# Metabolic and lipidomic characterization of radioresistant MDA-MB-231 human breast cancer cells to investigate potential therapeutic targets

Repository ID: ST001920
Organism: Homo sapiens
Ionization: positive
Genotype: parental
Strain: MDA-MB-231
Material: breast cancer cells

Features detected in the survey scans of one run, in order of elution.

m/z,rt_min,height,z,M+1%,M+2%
719.9,0.09,2.2e4,-,-,-
668.4,0.09,1.8e4,-,-,-
522.6,0.09,1.7e4,-,-,-
746.4,0.09,3.0e4,1,46,-
772.5,0.09,1.8e4,-,-,-
532.4,0.09,1.7e4,-,-,-
829.0,0.09,1.7e4,-,-,-
734.7,0.09,3.2e4,-,-,-
944.6,0.09,1.7e4,-,-,-
822.2,0.09,1.7e4,-,-,-
799.9,0.09,2.3e4,-,-,-
762.4,0.10,3.0e4,-,-,-
768.4,0.10,2.7e4,-,-,-
896.2,0.10,2.2e4,-,-,-
986.3,0.10,2.2e4,-,-,-
814.4,0.10,2.1e4,-,-,-
600.6,0.10,2.1e4,-,-,-
598.6,0.10,2.0e4,-,-,-
576.5,0.10,1.9e4,-,-,-
811.4,0.10,1.7e4,-,-,-
640.7,0.10,1.6e4,-,-,-
626.9,0.10,2.6e4,-,-,-
808.5,0.10,2.5e4,-,-,-
1168.5,0.10,2.1e4,-,-,-
592.6,0.10,2.0e4,-,-,-
1035.1,0.10,1.7e4,-,-,-
1039.5,0.10,1.7e4,-,-,-
841.0,0.10,1.6e4,-,-,-
735.5,0.10,1.6e4,-,-,-
718.4,0.10,2.8e4,-,-,-
642.7,0.10,2.1e4,-,-,-
671.4,0.10,1.9e4,-,-,-
623.1,0.10,1.8e4,-,-,-
1070.8,0.10,1.6e4,-,-,-
825.6,0.10,1.6e4,-,-,-
593.0,0.10,3.0e4,-,-,-
821.2,0.10,2.3e4,-,-,-
1072.5,0.10,2.1e4,-,-,-
1054.3,0.10,2.1e4,-,-,-
1072.1,0.10,1.8e4,-,-,-
831.3,0.10,1.7e4,-,-,-
959.1,0.10,1.6e4,-,-,-
687.8,0.10,1.6e4,-,-,-
532.1,0.10,2.5e4,-,-,-
608.0,0.10,2.3e4,-,-,-
617.1,0.10,2.2e4,-,-,-
745.5,0.10,2.0e4,-,-,-
773.3,0.10,1.9e4,-,-,-
617.2,0.10,1.7e4,-,-,-
754.5,0.10,1.7e4,-,-,-
814.0,0.10,1.6e4,-,-,-
609.9,0.11,3.0e4,-,-,-
816.4,0.11,2.9e4,-,-,-
627.3,0.11,2.3e4,-,-,-
600.2,0.11,1.7e4,-,-,-
1087.4,0.11,1.6e4,-,-,-
565.0,0.11,1.6e4,-,-,-
1129.5,0.11,1.6e4,-,-,-
833.0,0.11,3.2e4,1,77,-
985.4,0.11,2.9e4,-,-,-
508.7,0.11,2.8e4,-,-,-
799.7,0.11,2.5e4,-,-,-
596.8,0.11,1.7e4,-,-,-
985.9,0.11,1.7e4,-,-,-
685.2,0.11,1.7e4,-,-,-
523.1,0.11,1.6e4,-,-,-
1043.3,0.11,1.6e4,-,-,-
599.4,0.11,1.6e4,-,-,-
826.1,0.11,2.1e4,-,-,-
791.2,0.11,2.0e4,-,-,-
1156.0,0.11,1.8e4,-,-,-
1026.1,0.11,1.7e4,-,-,-
797.8,0.11,1.7e4,-,-,-
822.3,0.11,2.0e4,-,-,-
640.2,0.11,1.8e4,-,-,-
1069.8,0.11,1.6e4,-,-,-
704.8,0.11,1.6e4,-,-,-
1010.2,0.11,3.5e4,-,-,-
895.7,0.11,2.9e4,-,-,-
1058.6,0.11,2.5e4,-,-,-
816.6,0.11,2.3e4,-,-,-
783.5,0.11,2.0e4,-,-,-
1034.3,0.11,1.9e4,-,-,-
563.4,0.12,3.0e4,-,-,-
776.1,0.12,1.9e4,-,-,-
508.9,0.12,1.9e4,-,-,-
985.0,0.12,1.8e4,-,-,-
617.6,0.12,1.7e4,-,-,-
1097.1,0.12,1.6e4,-,-,-
810.6,0.12,2.6e4,1,70,-
576.3,0.12,2.3e4,-,-,-
1057.2,0.12,1.8e4,-,-,-
1033.6,0.12,1.8e4,1,87,-
1042.6,0.12,1.6e4,-,-,-
1044.8,0.12,1.6e4,-,-,-
759.6,0.12,3.1e4,-,-,-
824.8,0.12,2.4e4,-,-,-
522.7,0.12,2.0e4,-,-,-
775.3,0.12,1.9e4,-,-,-
769.5,0.12,1.8e4,1,64,-
670.9,0.12,1.6e4,-,-,-
719.3,0.12,2.4e4,-,-,-
782.1,0.12,2.1e4,-,-,-
719.6,0.12,2.0e4,-,-,-
776.1,0.12,2.0e4,-,-,-
809.0,0.12,1.9e4,-,-,-
833.5,0.12,1.9e4,-,-,-
640.1,0.12,1.9e4,-,-,-
622.6,0.12,1.8e4,-,-,-
1069.4,0.12,1.7e4,-,-,-
1072.7,0.12,1.7e4,1,72,-
986.3,0.12,1.6e4,1,81,-
798.8,0.13,2.2e4,-,-,-
747.8,0.13,2.1e4,-,-,-
806.3,0.13,2.1e4,-,-,-
1073.5,0.13,1.8e4,-,-,-
1042.4,0.13,1.8e4,1,90,-
607.5,0.13,1.8e4,-,-,-
731.6,0.13,1.6e4,-,-,-
670.3,0.13,1.6e4,-,-,-
592.2,0.13,2.2e4,-,-,-
1054.7,0.13,2.0e4,-,-,-
836.1,0.13,2.0e4,-,-,-
718.7,0.13,2.0e4,-,-,-
748.4,0.13,2.0e4,-,-,-
599.0,0.13,1.9e4,-,-,-
776.7,0.13,1.8e4,-,-,-
806.5,0.13,2.4e4,-,-,-
822.9,0.13,2.1e4,-,-,-
685.2,0.13,2.1e4,-,-,-
613.1,0.13,1.8e4,-,-,-
686.0,0.13,1.7e4,-,-,-
792.9,0.13,1.6e4,-,-,-
840.7,0.13,1.6e4,-,-,-
641.0,0.13,2.7e4,1,61,-
720.9,0.13,2.1e4,-,-,-
623.1,0.13,2.0e4,-,-,-
1155.3,0.13,1.7e4,-,-,-
625.7,0.13,1.6e4,-,-,-
746.5,0.13,3.4e4,-,-,-
817.1,0.13,3.1e4,-,-,-
641.6,0.13,2.0e4,-,-,-
896.8,0.13,2.0e4,-,-,-
580.9,0.13,1.8e4,-,-,-
749.5,0.13,1.6e4,-,-,-
591.2,0.13,1.6e4,-,-,-
734.5,0.14,3.3e4,-,-,-
1008.8,0.14,2.4e4,-,-,-
897.2,0.14,2.0e4,-,-,-
537.2,0.14,1.8e4,-,-,-
810.1,0.14,1.8e4,-,-,-
628.0,0.14,1.7e4,-,-,-
945.5,0.14,1.6e4,-,-,-
1027.7,0.14,2.1e4,-,-,-
766.5,0.14,2.1e4,-,-,-
1094.9,0.14,2.1e4,-,-,-
777.7,0.14,1.7e4,-,-,-
707.5,0.14,1.7e4,-,-,-
782.6,0.14,2.5e4,-,-,-
834.5,0.14,2.2e4,1,75,-
632.9,0.14,2.0e4,-,-,-
626.4,0.14,1.9e4,-,-,-
791.4,0.14,1.8e4,-,-,-
960.6,0.14,1.6e4,-,-,-
1007.7,0.14,1.6e4,-,-,-
750.3,0.14,1.6e4,-,-,-
768.5,0.14,3.5e4,-,-,-
799.8,0.14,2.9e4,-,-,-
1035.9,0.14,2.6e4,-,-,-
684.1,0.14,2.3e4,-,-,-
809.4,0.14,2.2e4,-,-,-
1169.6,0.14,1.9e4,-,-,-
1044.2,0.14,1.8e4,-,-,-
1014.7,0.14,1.6e4,-,-,-
485.1,0.14,1.6e4,-,-,-
721.4,0.14,2.3e4,-,-,-
704.6,0.14,2.3e4,-,-,-
759.3,0.14,2.3e4,-,-,-
748.5,0.14,2.1e4,-,-,-
1016.6,0.14,2.0e4,-,-,-
735.6,0.14,2.0e4,-,-,-
1042.0,0.14,1.7e4,-,-,-
841.1,0.14,1.6e4,-,-,-
562.8,0.15,2.9e4,-,-,-
594.0,0.15,2.2e4,-,-,-
797.3,0.15,1.8e4,-,-,-
1037.9,0.15,1.6e4,-,-,-
1041.5,0.15,2.0e4,1,88,-
616.9,0.15,1.7e4,-,-,-
564.6,0.15,2.1e4,1,57,-
744.5,0.15,1.9e4,-,-,-
811.7,0.15,1.6e4,-,-,-
747.4,0.15,2.1e4,-,-,-
684.2,0.15,2.1e4,-,-,-
576.3,0.15,2.1e4,-,-,-
686.1,0.15,1.8e4,-,-,-
945.1,0.15,1.7e4,-,-,-
706.5,0.15,2.8e4,-,-,-
608.2,0.15,1.9e4,-,-,-
763.2,0.15,1.9e4,-,-,-
686.6,0.15,1.7e4,-,-,-
676.7,0.15,1.6e4,-,-,-
688.3,0.15,1.6e4,-,-,-
825.2,0.15,1.6e4,1,74,-
832.5,0.16,2.6e4,-,-,-
815.0,0.16,2.5e4,-,-,-
823.4,0.16,1.9e4,-,-,-
684.9,0.16,1.9e4,-,-,-
642.3,0.16,1.8e4,-,-,-
775.6,0.16,1.7e4,-,-,-
677.2,0.16,1.6e4,-,-,-
796.5,0.16,2.4e4,-,-,-
1086.4,0.16,1.8e4,-,-,-
631.4,0.16,1.7e4,-,-,-
944.1,0.16,1.6e4,-,-,-
575.5,0.16,1.6e4,-,-,-
576.7,0.16,3.0e4,1,53,-
794.6,0.16,2.1e4,-,-,-
641.2,0.16,1.6e4,-,-,-
734.5,0.16,3.4e4,-,-,-
1014.3,0.16,3.2e4,-,-,-
1168.3,0.16,2.2e4,-,-,-
597.5,0.16,1.7e4,-,-,-
614.1,0.16,1.6e4,-,-,-
595.7,0.17,2.6e4,-,-,-
532.4,0.17,2.6e4,1,50,-
792.5,0.17,2.0e4,-,-,-
808.9,0.17,1.9e4,-,-,-
687.2,0.17,1.7e4,-,-,-
532.2,0.17,2.5e4,1,52,-
896.4,0.17,2.4e4,-,-,-
815.2,0.17,2.3e4,-,-,-
707.6,0.17,2.0e4,-,-,-
622.8,0.17,1.9e4,1,65,-
775.6,0.17,1.9e4,-,-,-
812.5,0.17,1.9e4,-,-,-
1072.0,0.17,1.7e4,1,99,-
704.6,0.17,2.7e4,-,-,-
986.6,0.17,2.1e4,-,-,-
825.6,0.17,2.0e4,-,-,-
984.7,0.17,1.9e4,-,-,-
985.2,0.17,1.8e4,-,-,-
774.1,0.17,1.8e4,-,-,-
811.0,0.17,1.7e4,-,-,-
575.6,0.17,1.7e4,-,-,-
1076.4,0.17,2.6e4,-,-,-
1034.9,0.17,2.5e4,-,-,-
810.0,0.17,2.0e4,-,-,-
600.5,0.17,1.6e4,-,-,-
718.5,0.17,3.0e4,-,-,-
585.1,0.17,2.6e4,-,-,-
733.1,0.17,2.2e4,-,-,-
624.8,0.17,2.2e4,-,-,-
1168.4,0.17,2.1e4,-,-,-
590.8,0.17,2.0e4,-,-,-
1037.6,0.17,2.0e4,-,-,-
813.3,0.17,1.9e4,-,-,-
748.9,0.17,1.8e4,-,-,-
1055.2,0.17,1.7e4,1,89,-
782.5,0.18,2.6e4,1,72,-
799.1,0.18,2.5e4,-,-,-
733.9,0.18,2.4e4,-,-,-
822.7,0.18,1.9e4,-,-,-
1072.2,0.18,1.8e4,-,-,-
686.1,0.18,2.6e4,1,68,-
704.4,0.18,2.3e4,1,59,-
746.8,0.18,2.0e4,-,-,-
537.1,0.18,2.0e4,-,-,-
1034.6,0.18,1.9e4,-,-,-
1033.4,0.18,1.8e4,-,-,-
813.7,0.18,1.7e4,-,-,-
894.8,0.18,1.6e4,-,-,-
610.3,0.18,3.3e4,-,-,-
895.3,0.18,2.5e4,-,-,-
627.1,0.18,2.4e4,-,-,-
641.1,0.18,2.1e4,-,-,-
815.8,0.18,1.9e4,-,-,-
795.8,0.18,1.9e4,-,-,-
1041.1,0.18,1.7e4,-,-,-
1058.0,0.18,1.6e4,1,100,-
1036.7,0.18,3.1e4,-,-,-
1014.3,0.18,2.7e4,-,-,-
703.3,0.18,2.6e4,-,-,-
1037.0,0.18,2.3e4,-,-,-
593.9,0.18,2.3e4,-,-,-
585.0,0.18,2.2e4,-,-,-
616.7,0.18,2.0e4,-,-,-
1071.5,0.18,1.6e4,-,-,-
1026.0,0.18,1.6e4,1,103,-
643.1,0.18,1.6e4,-,-,-
985.3,0.18,2.8e4,-,-,-
780.5,0.18,2.4e4,-,-,-
836.6,0.18,1.8e4,-,-,-
1071.1,0.18,1.7e4,-,-,-
629.1,0.18,1.6e4,-,-,-
758.7,0.19,3.4e4,-,-,-
796.2,0.19,2.4e4,-,-,-
585.5,0.19,1.7e4,-,-,-
752.4,0.19,1.7e4,-,-,-
894.9,0.19,1.6e4,-,-,-
721.7,0.19,1.6e4,-,-,-
598.6,0.19,1.6e4,-,-,-
592.7,0.19,3.1e4,-,-,-
758.1,0.19,2.8e4,-,-,-
825.1,0.19,2.3e4,-,-,-
590.6,0.19,2.0e4,-,-,-
806.2,0.19,1.9e4,-,-,-
1042.7,0.19,1.9e4,-,-,-
744.5,0.19,1.8e4,-,-,-
639.9,0.19,1.7e4,-,-,-
610.2,0.19,2.9e4,-,-,-
592.5,0.19,2.5e4,-,-,-
579.4,0.19,2.5e4,-,-,-
719.9,0.19,2.1e4,-,-,-
631.0,0.19,1.7e4,-,-,-
808.6,0.19,2.6e4,-,-,-
612.5,0.19,2.0e4,-,-,-
791.1,0.19,2.0e4,-,-,-
638.8,0.19,1.7e4,-,-,-
689.0,0.19,1.6e4,-,-,-
688.1,0.19,1.6e4,-,-,-
613.2,0.19,1.8e4,-,-,-
607.0,0.19,1.8e4,-,-,-
763.4,0.19,1.7e4,-,-,-
794.6,0.20,3.1e4,1,64,-
834.1,0.20,1.9e4,-,-,-
824.4,0.20,1.8e4,-,-,-
770.5,0.20,1.8e4,-,-,-
774.5,0.20,2.6e4,-,-,-
615.0,0.20,2.6e4,-,-,-
564.0,0.20,2.2e4,-,-,-
811.4,0.20,1.9e4,-,-,-
772.5,0.20,1.8e4,-,-,-
480.6,0.20,1.7e4,-,-,-
750.5,0.20,1.6e4,-,-,-
1031.5,0.20,1.9e4,1,72,-
595.4,0.20,3.2e4,-,-,-
1169.4,0.20,2.2e4,-,-,-
810.7,0.20,2.1e4,1,78,-
579.8,0.20,2.0e4,-,-,-
719.5,0.20,2.0e4,-,-,-
1155.4,0.20,1.7e4,-,-,-
614.3,0.20,1.7e4,-,-,-
1037.6,0.20,1.7e4,1,95,-
1062.1,0.20,1.6e4,-,-,-
832.9,0.20,2.5e4,-,-,-
611.5,0.20,2.4e4,-,-,-
836.1,0.20,2.0e4,-,-,-
782.1,0.20,1.8e4,-,-,-
944.0,0.20,1.6e4,-,-,-
592.7,0.21,3.3e4,-,-,-
576.5,0.21,2.8e4,-,-,-
625.0,0.21,2.5e4,-,-,-
627.5,0.21,2.4e4,-,-,-
615.0,0.21,2.3e4,-,-,-
810.1,0.21,2.0e4,-,-,-
824.6,0.21,1.9e4,-,-,-
504.6,0.21,1.8e4,-,-,-
773.6,0.21,1.7e4,-,-,-
778.3,0.21,1.6e4,-,-,-
997.5,0.21,1.6e4,-,-,-
1057.0,0.21,1.6e4,-,-,-
730.4,0.21,1.6e4,-,-,-
593.9,0.21,2.8e4,-,-,-
774.7,0.21,2.5e4,-,-,-
1043.9,0.21,1.7e4,-,-,-
735.5,0.21,1.7e4,-,-,-
613.0,0.21,2.5e4,-,-,-
799.3,0.21,2.2e4,-,-,-
777.3,0.21,2.0e4,1,79,-
598.1,0.21,1.8e4,-,-,-
769.5,0.21,1.6e4,-,-,-
895.7,0.21,3.2e4,-,-,-
793.4,0.21,1.8e4,-,-,-
640.4,0.21,1.7e4,-,-,-
605.7,0.21,1.7e4,-,-,-
813.8,0.21,1.7e4,-,-,-
1058.0,0.21,1.7e4,-,-,-
822.4,0.21,1.6e4,-,-,-
800.0,0.21,3.0e4,-,-,-
817.2,0.21,2.8e4,-,-,-
747.5,0.21,2.7e4,-,-,-
630.7,0.21,1.9e4,-,-,-
1039.2,0.21,1.8e4,-,-,-
1078.8,0.21,1.7e4,-,-,-
598.8,0.21,1.6e4,-,-,-
785.5,0.22,2.9e4,-,-,-
784.0,0.22,2.5e4,-,-,-
825.2,0.22,2.0e4,-,-,-
840.8,0.22,1.9e4,-,-,-
1019.1,0.22,1.7e4,-,-,-
1039.0,0.22,1.6e4,-,-,-
609.8,0.22,3.2e4,-,-,-
576.7,0.22,2.8e4,-,-,-
704.4,0.22,2.4e4,-,-,-
579.8,0.22,2.1e4,-,-,-
768.7,0.22,2.0e4,-,-,-
768.5,0.22,2.7e4,-,-,-
685.3,0.22,2.5e4,-,-,-
985.3,0.22,2.4e4,-,-,-
